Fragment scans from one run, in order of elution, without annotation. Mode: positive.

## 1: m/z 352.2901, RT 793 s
86.096;8 97.105;4 124.998;16 138.911;4 148.093;4 184.071;100 218.868;4 230.137;5 239.244;7 264.267;80 265.273;36 343.284;18 343.791;5 344.285;10

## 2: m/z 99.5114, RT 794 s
74.935;39 78.998;42 83.997;11 88.004;78 89.000;27 93.005;13 93.998;16 97.009;100 98.007;38

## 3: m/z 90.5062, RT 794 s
78.999;29 79.084;2 83.997;2 84.994;3 88.004;100 88.050;2 89.001;7

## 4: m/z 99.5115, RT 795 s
74.938;8 78.997;100 79.995;37 83.997;28 84.996;10 87.007;11 87.956;17 88.004;74 88.029;8 89.001;68 93.997;16 97.007;92 98.004;33

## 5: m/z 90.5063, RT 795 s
78.998;31 79.996;5 83.996;9 87.003;9 88.003;100 89.001;9

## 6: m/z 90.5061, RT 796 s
77.999;4 78.998;26 83.996;12 87.005;4 88.003;100 89.001;9

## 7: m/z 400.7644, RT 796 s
184.072;100 293.152;10 371.247;45 371.748;17 372.241;14 378.754;13 380.251;32 380.754;10 381.249;19 387.758;8 389.256;74 389.758;26 390.255;38 390.755;14

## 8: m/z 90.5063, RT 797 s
78.000;2 78.998;34 79.995;5 83.997;8 87.004;10 88.004;100 89.001;6

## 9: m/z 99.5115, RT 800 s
77.999;44 78.998;53 83.996;16 87.005;84 88.002;100 89.002;39 90.001;11 92.947;11 92.995;11 93.994;13 96.007;24 96.111;12 97.008;91 98.004;57

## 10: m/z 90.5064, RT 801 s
77.998;29 78.998;19 79.017;5 79.997;4 82.995;5 83.995;3 87.003;100 88.003;79 89.002;7

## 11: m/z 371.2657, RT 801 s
118.922;7 132.955;4 136.932;4 162.944;21 180.957;16 198.961;5 243.841;4 244.141;3 264.270;13 303.198;3 362.259;28 363.272;6 366.987;4 371.265;100

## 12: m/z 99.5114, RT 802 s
77.999;34 78.999;27 79.996;20 82.981;8 83.993;8 87.003;74 88.003;100 88.024;8 89.001;34 90.009;10 90.948;12 96.009;21 97.007;51 98.005;28

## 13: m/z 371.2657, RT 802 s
118.919;5 136.927;4 162.946;14 174.188;4 180.954;6 198.965;6 222.024;3 240.026;9 258.037;6 264.269;18 350.749;4 362.263;5 362.764;7 371.264;100

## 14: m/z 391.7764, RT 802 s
136.929;4 162.946;18 180.956;6 198.966;6 252.153;5 264.270;17 362.260;24 362.762;10 371.264;100 371.763;28 372.271;10 380.269;15 380.773;8 381.277;7

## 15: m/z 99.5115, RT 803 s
76.998;10 77.998;17 78.996;20 79.996;29 83.995;17 87.003;100 88.005;47 89.001;40 90.006;9 90.947;13 92.021;10 96.008;48 97.009;57 98.004;15

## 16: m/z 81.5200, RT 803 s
79.017;100 79.111;3

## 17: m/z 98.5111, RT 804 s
74.937;3 77.002;4 77.998;23 78.998;9 82.996;9 87.004;100 88.005;18 89.000;3 90.007;11 90.987;4 92.949;4 95.015;8 96.009;23 97.008;18

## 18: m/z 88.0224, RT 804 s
76.998;18 77.999;100 82.993;14 86.007;61

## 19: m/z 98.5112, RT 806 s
78.000;30 78.998;25 79.018;5 81.957;7 82.017;8 82.992;7 83.997;4 87.002;100 88.004;22 89.000;3 90.006;8 93.001;7 96.008;39 97.008;25

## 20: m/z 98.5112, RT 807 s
77.997;23 79.001;17 82.995;11 86.007;7 87.004;100 87.065;6 88.003;40 88.998;6 90.946;13 93.000;3 95.009;6 96.009;75 97.003;9

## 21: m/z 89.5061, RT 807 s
77.998;25 82.996;13 86.005;10 87.003;100 88.005;7

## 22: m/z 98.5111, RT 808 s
76.998;4 77.998;35 78.999;5 79.993;6 82.996;13 86.005;15 86.024;4 87.003;100 88.004;3 89.008;6 93.005;5 96.007;33 97.010;23

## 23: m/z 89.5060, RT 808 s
77.998;37 82.996;11 86.005;5 87.003;100 88.004;4

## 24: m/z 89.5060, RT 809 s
76.999;2 77.998;26 82.995;5 86.006;9 87.003;100

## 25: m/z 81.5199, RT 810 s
76.514;8 79.018;100

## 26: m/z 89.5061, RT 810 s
77.998;35 82.996;10 86.005;5 87.003;100 88.004;2

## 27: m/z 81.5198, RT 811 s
75.011;7 76.514;22 77.459;3 77.509;3 79.017;100 79.518;3

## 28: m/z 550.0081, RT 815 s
113.964;4 115.959;22 117.962;4 133.970;4 229.924;3 321.935;4 488.258;3 500.526;3 517.985;4 525.990;12 526.993;100 527.494;29 527.996;7 528.995;5

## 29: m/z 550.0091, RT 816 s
115.958;25 133.968;14 193.012;3 227.925;3 229.922;5 248.915;3 250.916;3 321.935;3 336.749;3 525.990;8 526.992;100 527.491;19 527.996;7 538.503;11

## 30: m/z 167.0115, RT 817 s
84.959;78 102.976;5 109.077;3 110.974;3 124.086;7 125.018;4 125.960;6 125.985;100 127.148;3 138.954;3 139.972;4 143.996;64 144.981;4 152.976;5

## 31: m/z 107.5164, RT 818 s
77.001;12 85.939;14 86.006;100 88.951;32 97.952;34

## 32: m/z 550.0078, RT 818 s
113.965;3 115.958;24 133.969;6 229.924;2 470.974;3 517.989;4 526.002;7 526.994;100 527.493;14 527.993;5 528.493;2 528.995;5 537.995;2 538.501;6

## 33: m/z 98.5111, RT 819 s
76.999;4 77.998;34 82.995;7 83.991;2 86.006;6 87.003;100 88.003;15 90.948;2 90.975;5 95.011;4 95.980;2 96.008;35 97.006;3

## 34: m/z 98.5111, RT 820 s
77.999;22 82.999;6 86.003;3 87.003;100 88.007;5 89.961;4 90.007;9 91.990;2 94.011;3 95.011;3 96.008;42 97.005;9

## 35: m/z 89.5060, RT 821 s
77.000;2 77.998;29 82.996;6 86.006;6 87.003;100

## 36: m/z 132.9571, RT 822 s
86.094;100 89.001;18 89.940;14 90.902;39 92.900;21 101.007;20 101.024;15 104.005;15 113.962;42 115.962;12 121.963;29 123.958;12 125.963;20 132.958;65

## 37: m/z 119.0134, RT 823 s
76.933;14 104.937;23 107.014;53 108.016;100 108.985;17 111.967;37 113.965;59 115.942;27 117.046;34 119.013;86

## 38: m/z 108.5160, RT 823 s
77.000;45 77.998;33 81.999;23 82.995;5 86.006;56 87.003;100 90.946;7 95.010;17 95.975;6 96.010;55 97.984;9 99.010;6 99.950;12 105.014;5

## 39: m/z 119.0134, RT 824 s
76.929;18 77.998;38 87.000;39 90.903;46 99.005;54 107.018;57 108.014;100 108.913;31 108.946;29 112.938;35 112.981;27 113.960;31 119.011;14

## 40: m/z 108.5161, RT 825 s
77.000;17 77.998;34 81.937;5 81.999;5 82.999;14 86.006;58 87.004;100 89.951;4 95.012;22 96.007;11 97.951;5 98.006;6 98.942;3 99.948;9

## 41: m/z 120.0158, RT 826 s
89.962;11 90.901;13 99.008;49 100.943;8 105.011;14 108.013;100 109.008;28 111.021;12 111.968;69 112.977;70 113.962;54 117.037;15 118.022;35 120.015;13

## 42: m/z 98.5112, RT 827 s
76.999;4 77.022;2 77.998;30 78.997;3 82.996;11 86.006;6 87.003;100 87.046;3 88.005;5 88.993;3 90.007;10 90.947;6 96.008;28 97.007;6

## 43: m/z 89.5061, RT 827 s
77.000;4 77.998;28 82.995;8 86.006;6 87.003;100 88.003;2

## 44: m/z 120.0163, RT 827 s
87.002;17 89.961;12 93.069;9 94.016;11 96.009;24 97.951;20 98.016;9 99.009;9 105.014;11 108.013;100 109.009;9 111.969;27 112.979;40 120.017;11

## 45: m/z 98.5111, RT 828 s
77.001;3 77.998;25 78.998;4 82.995;9 86.006;3 87.003;100 88.003;3 88.925;2 89.970;3 95.010;3 96.009;33

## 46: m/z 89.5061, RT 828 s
77.001;2 77.998;35 82.995;10 86.005;9 87.003;100

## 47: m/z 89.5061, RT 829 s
77.001;2 77.998;34 82.996;9 86.006;8 87.003;100

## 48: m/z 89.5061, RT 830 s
77.000;4 77.998;30 82.996;8 86.006;7 87.003;100

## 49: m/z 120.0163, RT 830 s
89.962;10 96.940;8 97.007;13 97.954;7 99.010;18 107.991;7 108.012;100 110.007;11 110.981;10 111.967;47 112.978;33 113.963;32 117.013;7 118.025;17

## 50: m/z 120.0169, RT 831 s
76.996;8 85.009;11 88.950;9 90.947;11 97.009;19 99.009;50 100.006;19 108.013;100 111.963;19 112.979;27 113.964;11 114.959;13 117.014;10 120.016;10

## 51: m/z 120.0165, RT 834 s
77.996;9 83.928;6 90.947;6 96.008;12 97.014;7 97.029;11 99.010;11 108.012;100 108.992;10 109.013;10 111.967;11 112.964;8 112.977;13 113.963;35

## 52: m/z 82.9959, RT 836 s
77.001;16 77.998;100 78.037;5 80.020;12

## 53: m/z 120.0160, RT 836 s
83.998;5 94.993;5 97.950;8 99.008;12 100.008;6 102.013;6 108.013;100 111.968;10 112.976;16 113.962;30 114.964;5 116.971;5 117.016;7 120.015;6

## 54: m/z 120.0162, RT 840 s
78.876;4 89.966;6 91.996;5 96.009;9 97.953;4 105.016;6 108.015;100 109.002;4 111.967;24 112.977;4 113.962;41 114.021;8 115.938;6 118.010;12

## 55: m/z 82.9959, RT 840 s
77.000;26 77.998;100 80.030;17 82.996;29

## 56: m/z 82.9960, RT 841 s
78.000;100 78.500;13 79.619;9 82.997;30

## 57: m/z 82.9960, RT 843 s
76.999;31 77.999;100 81.011;23 82.995;90

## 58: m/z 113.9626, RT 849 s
80.996;3 82.000;1 85.942;1 89.965;1 90.947;16 98.949;1 100.006;3 100.944;11 102.016;2 108.957;5 109.015;1 110.014;1 112.027;2 113.963;100

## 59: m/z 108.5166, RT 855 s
77.002;61 85.005;29 86.006;28 87.003;100 90.941;31 95.008;29 99.946;26

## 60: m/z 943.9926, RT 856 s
90.972;11 324.350;7 370.952;8 530.284;8 616.504;7 625.216;11 645.449;9 695.886;9 704.670;10 750.572;8 858.786;7 922.014;10 940.980;7 943.989;100

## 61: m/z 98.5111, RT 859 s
87.003;100 88.004;95 88.999;34 90.946;64 93.004;55 96.008;44 96.998;39

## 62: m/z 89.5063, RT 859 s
77.002;7 77.997;36 82.995;26 87.003;100

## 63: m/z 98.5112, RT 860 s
77.998;100 87.002;56 97.007;38

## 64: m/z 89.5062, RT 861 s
77.002;3 77.998;15 78.999;3 82.995;3 86.007;5 86.110;2 87.004;100 87.073;6

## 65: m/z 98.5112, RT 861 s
78.000;100 87.001;33 88.004;53 88.987;31 90.947;43 92.002;34 95.999;42

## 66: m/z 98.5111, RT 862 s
82.997;23 87.004;100 96.010;53

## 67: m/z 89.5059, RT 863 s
77.997;42 82.995;9 87.005;100 88.005;10

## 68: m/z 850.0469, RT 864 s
451.960;11 543.970;11 607.413;6 630.215;6 642.667;7 675.983;13 695.627;6 695.972;10 807.934;8 807.995;100 808.998;30 810.001;12 832.035;8 850.044;38

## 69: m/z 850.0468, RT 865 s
176.021;10 250.906;9 451.961;11 525.778;9 535.174;9 675.993;18 679.222;10 694.022;10 696.162;10 708.524;10 808.002;100 808.997;9 830.405;9 850.050;52

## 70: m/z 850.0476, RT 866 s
231.913;9 246.921;9 295.920;11 359.946;15 431.940;8 451.955;11 564.969;8 644.018;9 675.970;16 686.436;8 807.715;10 808.003;100 808.984;16 850.036;40

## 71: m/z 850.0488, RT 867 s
174.978;6 391.937;5 392.307;6 449.964;6 523.894;6 637.670;6 675.985;13 733.608;5 737.430;5 808.002;100 809.003;20 809.995;8 829.912;5 850.047;48

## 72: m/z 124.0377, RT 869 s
80.049;7 83.058;9 112.008;9 113.961;31 116.967;13 124.038;100

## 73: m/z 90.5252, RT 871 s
82.999;20 87.003;100 88.023;11

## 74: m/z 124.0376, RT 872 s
78.035;2 100.940;4 105.016;6 113.964;17 114.964;4 117.156;4 124.038;100

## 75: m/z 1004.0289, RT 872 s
84.081;8 320.820;9 429.802;8 446.879;9 686.254;10 726.341;11 799.780;13 811.392;9 854.191;11 868.650;9 895.048;9 922.038;15 943.992;100 944.994;31

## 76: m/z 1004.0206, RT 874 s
176.884;6 443.302;5 521.760;5 540.540;9 692.746;6 713.500;5 743.212;6 815.254;5 839.692;7 880.360;5 897.944;5 943.896;11 943.995;100 945.013;12

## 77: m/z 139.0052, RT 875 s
98.975;100 99.079;4 111.969;8 116.984;32 120.991;7 121.039;9 126.968;17 134.994;5 139.003;54

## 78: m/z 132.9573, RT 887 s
86.096;39 90.946;6 132.957;100

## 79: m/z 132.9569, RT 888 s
86.096;26 90.052;16 90.898;10 98.971;16 132.958;100

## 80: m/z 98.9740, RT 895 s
79.000;4 87.005;7 95.997;4 98.975;100

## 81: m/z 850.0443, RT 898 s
194.997;14 234.975;16 299.922;15 340.922;13 543.952;40 563.968;36 635.962;29 655.969;13 675.967;12 675.998;14 710.886;13 807.997;100 809.007;38 850.045;57

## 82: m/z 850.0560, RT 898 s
156.052;5 519.825;5 614.755;7 655.312;6 655.969;5 675.976;6 700.075;8 726.960;5 752.080;5 805.502;9 808.000;100 808.994;20 809.998;10 850.049;59

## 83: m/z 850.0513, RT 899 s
175.989;25 216.956;18 254.973;17 299.928;20 319.932;32 391.961;20 427.956;29 451.961;31 477.744;14 563.972;17 675.984;28 808.003;100 809.006;17 850.041;48

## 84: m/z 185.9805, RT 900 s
84.082;14 84.959;42 98.975;100 101.015;12 116.984;62 119.976;21 126.964;24 127.973;19 137.947;12 140.005;19 142.082;14 145.007;49 163.017;50 181.027;32

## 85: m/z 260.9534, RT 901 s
82.959;8 98.976;100 116.988;37 140.002;13 158.995;64 159.914;8 177.007;42 181.004;7 195.017;58 196.005;8 200.018;9 219.023;9 221.974;12 241.934;7

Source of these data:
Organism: Mus musculus
Mass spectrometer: Bruker impact HD (Q-TOF)
Preparation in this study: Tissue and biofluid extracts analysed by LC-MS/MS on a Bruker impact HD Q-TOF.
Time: embryonic day 17.5
Project: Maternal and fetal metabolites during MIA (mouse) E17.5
